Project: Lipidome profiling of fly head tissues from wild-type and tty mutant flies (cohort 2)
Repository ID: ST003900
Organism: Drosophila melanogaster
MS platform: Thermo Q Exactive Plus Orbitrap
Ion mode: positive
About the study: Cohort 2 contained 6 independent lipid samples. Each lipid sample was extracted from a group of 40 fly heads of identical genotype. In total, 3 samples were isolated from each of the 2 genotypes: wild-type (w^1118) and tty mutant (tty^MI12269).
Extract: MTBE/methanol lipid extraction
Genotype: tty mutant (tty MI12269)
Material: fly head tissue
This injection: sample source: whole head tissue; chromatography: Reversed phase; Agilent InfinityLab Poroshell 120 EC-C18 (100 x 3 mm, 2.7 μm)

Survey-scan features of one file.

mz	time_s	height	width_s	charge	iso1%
750.502	803	3.3e5	8	-	-
746.519	803	2.7e5	5	-	-
757.329	803	2.1e5	18	-	-
1178.758	803	1.6e5	17	-	-
796.582	803	1.4e5	21	-	-
578.477	803	1.3e5	9	-	-
1116.273	803	1.1e5	6	-	-
313.273	803	1.1e5	9	-	-
1104.776	803	1.0e5	2	-	-
746.613	804	2.8e5	8	-	-
599.478	804	1.6e5	10	-	-
676.546	804	7.7e5	13	-	-
564.534	804	6.5e5	12	-	-
760.028	804	4.4e5	8	-	-
511.435	804	3.6e5	14	-	-
697.524	804	3.1e5	7	-	-
863.556	804	2.6e5	9	-	-
817.621	805	1.1e5	8	-	-
599.487	806	1.7e5	8	-	-
555.888	806	1.0e5	9	-	-
818.582	806	1.0e5	7	-	-
516.461	806	6.6e5	12	1	35
762.579	806	5.2e5	12	-	-
714.587	806	2.9e5	11	1	55
846.676	806	1.5e5	10	-	-
1138.807	806	1.4e5	7	-	-
598.539	806	1.2e5	15	-	-
757.909	806	1.0e5	6	-	-
575.487	807	3.0e5	3	-	-
565.538	807	2.5e5	15	-	-
537.506	807	2.4e5	5	-	-
579.662	807	2.0e5	8	-	-
773.351	807	1.8e5	15	-	-
677.548	807	1.7e5	8	-	-
566.477	807	1.6e5	14	-	-
512.438	807	1.6e5	13	-	-
805.321	807	1.4e5	8	-	-
794.059	807	4.4e5	5	-	-
783.067	807	4.3e5	7	-	-
1117.283	807	1.3e5	4	2	174
817.641	808	5.9e5	12	-	-
720.533	808	4.0e5	10	-	-
481.424	808	2.9e5	10	1	45
770.518	808	2.3e5	8	2	94
393.369	808	1.2e5	10	-	-
775.594	808	8.3e5	12	1	47
754.477	808	6.9e5	10	-	-
760.485	808	6.6e5	10	1	46
803.625	808	5.6e5	13	1	69
575.503	808	5.0e5	12	1	46
555.517	808	4.4e5	11	-	-
536.503	808	4.4e5	12	-	-
669.531	808	3.1e5	8	-	-
731.568	808	2.8e5	9	-	-
679.509	808	1.2e5	15	-	-
698.528	808	1.1e5	8	-	-
767.081	808	1.1e5	6	-	-
793.557	809	4.2e5	9	-	-
531.487	809	1.6e5	13	-	-
1151.816	809	1.5e5	4	-	-
537.451	809	1.4e5	12	-	-
500.370	809	1.3e5	53	-	-
885.703	809	1.2e5	9	-	-
772.534	809	3.2e5	7	-	-
727.534	809	1.8e5	9	-	-
522.420	809	1.2e5	6	-	-
756.325	810	6.6e5	18	-	-
722.507	810	4.3e5	9	1	48
576.495	810	3.7e5	9	1	41
708.575	810	3.6e5	10	1	62
702.562	810	2.7e5	9	-	-
311.257	810	2.6e5	22	1	35
727.506	810	2.4e5	8	-	-
823.542	810	2.2e5	6	-	-
796.076	810	1.5e5	8	-	-
650.511	810	1.4e5	11	-	-
966.193	810	1.2e5	3	-	-
302.144	810	1.0e5	5	-	-
1130.792	810	1.3e5	6	-	-
575.489	811	2.9e5	5	-	-
755.480	811	2.5e5	11	-	-
546.523	811	1.1e5	16	-	-
428.890	811	1.0e5	5	-	-
705.525	811	8.7e5	12	1	28
726.586	811	4.8e5	10	-	-
714.561	811	3.0e5	9	-	-
890.654	811	1.9e5	12	1	52
575.406	811	1.3e5	15	-	-
766.578	812	7.6e5	10	1	41
519.440	812	4.6e5	11	1	44
560.435	812	4.2e5	13	-	-
752.605	812	4.2e5	15	-	-
543.481	812	3.3e5	15	-	-
818.644	812	3.2e5	11	-	-
588.532	812	2.4e5	15	-	-
749.004	812	1.3e5	5	-	-
814.489	812	1.3e5	8	-	-
573.486	812	1.2e5	6	-	-
559.488	812	1.2e5	7	-	-
1187.748	812	1.1e5	11	-	-
773.036	812	2.6e5	4	-	-
531.989	812	1.4e5	7	-	-
508.443	812	1.2e5	10	-	-
582.508	812	1.2e5	11	-	-
713.558	813	6.1e5	8	-	-
788.595	813	4.0e5	7	-	-
746.602	813	2.7e5	7	-	-
726.502	813	2.4e5	11	-	-
670.535	813	1.6e5	10	-	-
568.566	813	1.6e5	19	-	-
796.591	813	1.5e5	6	-	-
842.636	813	1.5e5	12	-	-
686.504	813	1.2e5	6	-	-
801.549	813	1.0e5	18	-	-
542.477	813	8.3e5	18	-	-
770.612	813	5.7e5	11	1	55
601.494	813	2.7e5	3	-	-
727.589	813	2.4e5	10	-	-
888.569	813	2.1e5	11	-	-
601.504	813	1.7e5	5	-	-
548.436	813	1.5e5	17	-	-
846.278	814	6.5e5	10	1	37
794.565	814	5.3e5	19	-	-
575.475	814	1.7e5	15	-	-
524.503	814	1.3e5	3	-	-
760.299	814	1.2e5	13	-	-
526.431	814	1.1e5	6	-	-
780.493	815	4.5e5	12	-	-
822.540	815	4.3e5	15	-	-
718.571	815	3.9e5	9	-	-
568.556	815	3.6e5	12	-	-
601.518	815	3.5e5	16	-	-
787.503	815	2.2e5	11	1	38
558.485	815	2.0e5	10	-	-
792.594	815	1.7e5	10	1	79
677.559	815	1.3e5	4	-	-
817.576	815	1.2e5	7	-	-
519.394	815	1.1e5	7	-	-
677.530	815	3.4e5	11	-	-
767.527	815	2.5e5	10	-	-
868.260	815	1.8e5	8	-	-
602.509	815	1.1e5	3	-	-
671.545	816	1.9e5	3	-	-
786.043	816	1.4e5	11	-	-
786.500	816	4.0e5	16	-	-
726.542	816	4.0e5	11	1	44
507.440	816	2.4e5	19	-	-
790.677	816	2.4e5	12	-	-
810.599	816	1.4e5	10	-	-
549.529	816	1.3e5	8	-	-
676.527	817	7.5e5	12	-	-
843.657	817	4.6e5	12	-	-
566.912	817	1.2e5	18	-	-
602.490	817	1.1e5	9	-	-
889.572	817	1.1e5	14	-	-
630.508	818	4.3e5	11	-	-
602.521	818	1.7e5	8	-	-
557.533	818	1.0e5	5	-	-
829.641	818	5.6e5	14	1	49
548.539	818	5.1e5	13	-	-
776.662	818	3.1e5	9	-	-
733.522	818	1.8e5	16	-	-
747.616	818	1.5e5	13	-	-
719.576	818	1.5e5	10	-	-
745.600	819	3.6e5	4	-	-
781.496	819	2.0e5	15	-	-
863.305	819	1.4e5	8	1	43
811.602	819	1.1e5	9	-	-
458.419	820	6.0e5	10	-	-
729.606	820	5.7e5	10	1	37
795.568	820	3.6e5	9	-	-
737.577	820	3.1e5	11	-	-
798.599	820	2.6e5	9	-	-
844.660	820	2.4e5	13	-	-
693.570	820	2.2e5	9	-	-
601.504	820	2.1e5	3	-	-
864.568	820	1.6e5	13	-	-
723.539	820	1.3e5	6	-	-
782.059	820	1.3e5	9	-	-
701.558	820	8.3e5	13	1	38
777.666	820	1.5e5	6	-	-
761.035	820	1.4e5	5	-	-
735.021	820	1.4e5	4	-	-
549.542	821	1.9e5	13	-	-
631.512	821	2.8e5	8	-	-
727.514	821	2.8e5	9	-	-
558.508	821	2.6e5	7	-	-
679.374	821	2.2e5	11	-	-
774.043	821	1.8e5	5	-	-
671.547	821	1.6e5	9	-	-
1072.943	821	1.5e5	5	1	83
600.555	821	1.5e5	10	-	-
865.572	821	1.0e5	5	-	-
1047.875	821	1.0e5	3	-	-
693.524	822	5.7e5	11	1	25
750.584	822	5.7e5	12	1	50
513.451	822	5.0e5	11	1	53
752.519	822	4.4e5	12	1	44
798.539	822	4.0e5	7	1	47
746.613	822	2.4e5	10	-	-
